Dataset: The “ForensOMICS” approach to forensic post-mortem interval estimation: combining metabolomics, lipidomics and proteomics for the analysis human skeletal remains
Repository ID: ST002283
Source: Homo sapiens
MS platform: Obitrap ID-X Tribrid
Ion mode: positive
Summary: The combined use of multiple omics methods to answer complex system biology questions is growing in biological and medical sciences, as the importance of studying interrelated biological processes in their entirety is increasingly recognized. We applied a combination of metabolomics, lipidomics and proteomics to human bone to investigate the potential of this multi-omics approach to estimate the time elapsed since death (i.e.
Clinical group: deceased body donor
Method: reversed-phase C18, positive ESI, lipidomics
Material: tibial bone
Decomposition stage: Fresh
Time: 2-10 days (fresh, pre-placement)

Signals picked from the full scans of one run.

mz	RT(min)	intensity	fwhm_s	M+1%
778.5482	12.04	5.6e5	18	-
1169.8509	12.04	5.1e5	10	-
880.1203	12.04	9.1e5	3	-
599.5037	12.04	6.2e5	6	-
855.7444	12.04	5.7e5	7	-
881.7547	12.06	5.9e5	4	-
793.0646	12.06	4.1e5	10	-
899.8943	12.07	1.5e6	5	-
873.8544	12.07	1.3e6	5	-
920.7210	12.07	4.9e5	8	-
965.7163	12.07	4.7e5	6	-
910.7864	12.07	4.6e5	8	-
969.8598	12.07	4.5e5	7	-
940.8308	12.08	1.5e6	9	63
894.7022	12.08	5.8e5	8	-
749.0379	12.08	5.7e5	5	-
865.5954	12.08	5.3e5	8	-
728.5898	12.08	4.2e5	12	-
684.5624	12.08	3.5e5	12	-
932.8279	12.09	7.1e5	11	76
880.0744	12.09	5.2e5	4	-
1052.7675	12.09	5.2e5	2	-
923.6393	12.09	3.9e5	12	-
800.5625	12.09	5.2e5	18	-
592.7546	12.09	4.7e5	12	-
880.7361	12.09	3.4e5	3	-
902.6301	12.09	2.7e5	3	-
576.4115	12.10	3.0e5	11	-
919.7146	12.12	8.8e5	8	-
727.0263	12.12	5.8e5	12	-
898.7012	12.12	5.4e5	4	-
896.7702	12.13	1.6e6	6	-
958.8437	12.13	1.1e6	9	-
960.8550	12.13	5.9e5	10	-
976.8329	12.13	5.2e5	6	-
570.4217	12.13	4.3e5	12	-
532.3855	12.13	3.1e5	11	-
466.3751	12.13	3.1e5	12	-
624.4564	12.13	5.0e5	12	-
815.0791	12.13	2.8e5	12	-
509.6995	12.13	2.7e5	5	-
939.8143	12.13	2.7e5	7	-
535.9028	12.14	5.4e5	11	-
422.3853	12.15	5.1e5	16	-
519.0435	12.15	4.9e5	10	-
986.8750	12.15	4.1e5	9	76
866.6015	12.15	3.1e5	11	-
961.8622	12.15	3.1e5	8	-
968.1681	12.15	2.7e5	7	-
612.4284	12.15	2.7e5	15	-
607.0958	12.16	4.2e5	18	-
977.8347	12.16	3.4e5	14	-
527.9055	12.17	7.3e5	17	-
491.3754	12.17	4.4e5	16	-
621.7713	12.17	3.8e5	7	115
638.9738	12.17	3.5e5	10	-
938.7813	12.17	2.8e5	3	-
549.4168	12.18	1.5e6	20	-
813.6947	12.18	8.5e5	5	56
959.8472	12.18	7.0e5	9	-
557.9158	12.18	6.3e5	19	-
513.3881	12.18	6.1e5	9	65
378.3592	12.18	4.8e5	9	-
901.6255	12.19	6.3e5	11	-
865.7969	12.19	4.9e5	8	-
861.6731	12.19	4.7e5	10	32
533.7189	12.19	4.2e5	21	-
878.6424	12.19	4.1e5	12	-
651.1225	12.19	3.9e5	9	80
580.4305	12.19	3.7e5	11	-
583.0770	12.19	3.2e5	8	-
752.7137	12.19	3.1e5	6	47
646.9714	12.19	2.9e5	12	-
470.3516	12.19	2.7e5	10	-
637.1163	12.19	2.7e5	6	-
483.3770	12.21	4.5e5	16	-
778.7294	12.21	3.5e5	8	-
593.0898	12.21	3.0e5	11	-
805.7485	12.21	3.0e5	6	74
548.5048	12.21	2.7e5	16	-
917.8298	12.21	6.9e5	6	-
1081.8022	12.21	4.3e5	11	-
804.7447	12.21	3.3e5	7	-
519.3780	12.21	2.9e5	10	-
881.6997	12.22	6.7e5	5	67
907.7140	12.22	3.6e5	7	-
578.4148	12.22	3.3e5	9	-
563.7384	12.22	3.0e5	10	-
855.6848	12.22	2.9e5	7	-
594.4459	12.23	5.7e5	12	-
558.4182	12.23	4.0e5	10	-
956.7768	12.23	3.4e5	8	-
554.3941	12.23	3.0e5	5	-
779.7328	12.23	2.8e5	7	-
505.3911	12.24	6.5e5	21	-
647.4604	12.24	4.5e5	15	-
568.4016	12.25	3.2e5	6	-
616.9608	12.25	2.9e5	12	-
955.7730	12.25	6.0e5	7	-
680.4804	12.25	5.2e5	18	-
464.3745	12.25	3.4e5	16	-
709.5162	12.25	3.3e5	15	-
504.7028	12.25	2.9e5	6	-
636.4470	12.27	3.1e5	12	141
945.7315	12.28	3.3e5	7	-
941.8365	12.29	7.3e5	7	-
919.7162	12.31	4.7e5	5	-
505.8925	12.31	4.1e5	18	-
708.5130	12.33	6.6e5	15	-
966.8488	12.33	4.2e5	9	-
622.4412	12.33	4.0e5	4	-
497.4257	12.33	3.7e5	8	-
876.7526	12.33	3.5e5	2	-
539.0510	12.35	2.9e5	3	144
579.4272	12.35	1.2e6	19	-
548.7290	12.35	5.7e5	3	-
664.4609	12.35	4.4e5	21	-
660.9873	12.35	3.4e5	19	-
510.4375	12.35	3.1e5	5	-
690.9985	12.35	3.0e5	2	-
577.7452	12.37	5.5e5	6	98
920.6884	12.37	4.5e5	2	-
607.4304	12.37	3.9e5	2	-
364.3431	12.37	3.6e5	16	-
843.6851	12.37	3.1e5	3	-
760.5799	12.37	2.7e5	4	-
869.7002	12.38	7.9e5	5	52
772.6156	12.38	5.9e5	6	-
553.7260	12.38	4.9e5	2	-
408.3330	12.38	4.2e5	4	-
682.9999	12.38	4.1e5	8	-
1037.7757	12.38	3.9e5	20	-
524.7104	12.38	3.2e5	2	-
549.4889	12.39	1.1e6	4	41
891.8195	12.39	8.2e5	5	-
880.1152	12.39	6.2e5	10	102
523.4735	12.39	6.1e5	3	-
716.5163	12.39	5.1e5	4	-
864.7996	12.40	9.2e5	4	66
844.0873	12.40	6.1e5	14	-
1140.8211	12.40	4.5e5	3	-
689.5252	12.40	4.1e5	20	-
614.4496	12.41	4.8e5	9	-
658.4768	12.41	4.4e5	5	-
425.3681	12.45	4.0e5	18	-
577.5199	12.46	1.3e6	7	-
792.5640	12.46	9.4e5	21	-
992.7474	12.46	8.1e5	13	-
875.1098	12.46	7.3e5	5	-
901.6378	12.46	6.1e5	3	-
882.1321	12.47	1.6e6	5	-
576.5077	12.47	7.3e5	9	-
1124.8243	12.47	7.0e5	5	-
843.5859	12.47	6.7e5	5	-
964.7141	12.47	4.9e5	11	-
603.5353	12.48	6.7e5	9	-
874.9160	12.49	1.4e6	8	-
836.5884	12.49	9.9e5	11	-
883.1490	12.49	9.8e5	5	-
908.4809	12.49	9.7e5	5	-
893.2205	12.49	9.6e5	5	-
868.5210	12.49	9.0e5	5	-
822.0725	12.49	7.8e5	17	-
880.1148	12.49	7.2e5	6	-
900.4617	12.49	3.7e5	5	-
733.5528	12.49	3.3e5	6	-
800.5606	12.50	6.4e5	5	-
896.7204	12.50	4.7e5	7	-
660.9874	12.50	3.9e5	9	-
391.3430	12.50	3.3e5	4	-
1168.8494	12.51	6.5e5	8	-
689.5242	12.51	4.8e5	6	-
949.7269	12.51	4.6e5	5	-
614.4537	12.51	3.3e5	6	-
628.4644	12.52	8.3e5	17	-
920.6898	12.52	6.9e5	2	-
756.5363	12.52	6.2e5	8	-
941.8304	12.52	6.1e5	3	-
1184.8430	12.52	4.1e5	5	-
629.5019	12.52	3.3e5	5	-
563.7383	12.53	3.4e5	5	-
476.3078	12.54	4.0e5	4	-
558.4182	12.54	3.4e5	3	-
943.8520	12.55	9.9e5	11	-
895.7148	12.55	8.6e5	13	-
727.0273	12.55	4.1e5	8	-
673.4954	12.55	3.9e5	3	-
872.7700	12.55	1.5e6	4	70
898.7861	12.55	1.3e6	2	-
846.7551	12.55	1.1e6	2	36
921.7317	12.55	7.8e5	5	-
922.7340	12.55	7.4e5	4	-
964.7146	12.55	5.7e5	4	-
912.8008	12.55	4.2e5	4	91
1096.7943	12.55	3.4e5	3	-
950.8173	12.56	1.1e6	4	-
830.7604	12.56	8.7e5	5	-
805.7480	12.56	5.2e5	4	-
607.4297	12.56	4.3e5	4	-
880.6171	12.56	4.2e5	4	-
